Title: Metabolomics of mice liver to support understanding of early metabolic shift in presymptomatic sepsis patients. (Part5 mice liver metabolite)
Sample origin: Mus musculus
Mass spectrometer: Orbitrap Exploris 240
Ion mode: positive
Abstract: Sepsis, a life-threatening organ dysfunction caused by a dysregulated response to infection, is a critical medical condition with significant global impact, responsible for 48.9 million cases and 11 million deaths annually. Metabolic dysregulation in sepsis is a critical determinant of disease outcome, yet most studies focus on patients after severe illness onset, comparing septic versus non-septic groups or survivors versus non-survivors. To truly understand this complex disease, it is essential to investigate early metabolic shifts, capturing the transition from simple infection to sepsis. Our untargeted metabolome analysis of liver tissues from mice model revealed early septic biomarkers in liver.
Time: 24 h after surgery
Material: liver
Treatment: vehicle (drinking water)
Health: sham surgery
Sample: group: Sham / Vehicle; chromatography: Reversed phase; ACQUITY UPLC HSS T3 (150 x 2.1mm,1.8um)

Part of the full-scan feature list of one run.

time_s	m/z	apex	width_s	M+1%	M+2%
869	332.860	7.7e4	35	-	-
869	207.174	8.1e4	7	-	-
869	113.096	7.9e4	31	-	-
869	300.290	7.8e4	19	-	-
870	477.302	8.1e4	7	-	-
871	810.599	8.4e4	7	-	-
871	348.311	7.9e4	6	-	-
872	139.075	8.3e4	42	-	-
873	313.177	8.0e4	34	-	-
873	163.075	8.4e4	86	-	-
875	573.358	7.8e4	11	-	-
876	334.308	1.1e5	17	-	-
876	397.271	7.6e4	24	-	-
877	565.855	9.2e4	24	-	-
880	337.272	7.6e4	11	-	-
881	701.409	8.0e4	17	-	-
883	551.345	8.0e4	24	-	-
884	507.793	4.7e5	3	-	-
884	521.773	2.9e5	3	-	-
884	502.839	2.8e5	3	-	-
886	367.282	8.6e4	6	-	-
888	579.361	1.1e5	7	-	-
888	631.392	8.1e4	18	-	-
889	413.382	8.8e4	5	-	-
892	412.379	2.4e5	9	-	-
892	244.227	7.7e4	14	-	-
893	362.298	2.3e5	10	51	-
893	786.600	1.0e5	67	-	-
893	177.956	7.9e4	12	-	-
894	628.195	3.4e5	7	56	-
894	305.245	8.9e4	6	-	-
896	477.301	8.9e4	25	-	-
896	761.588	8.1e4	8	-	-
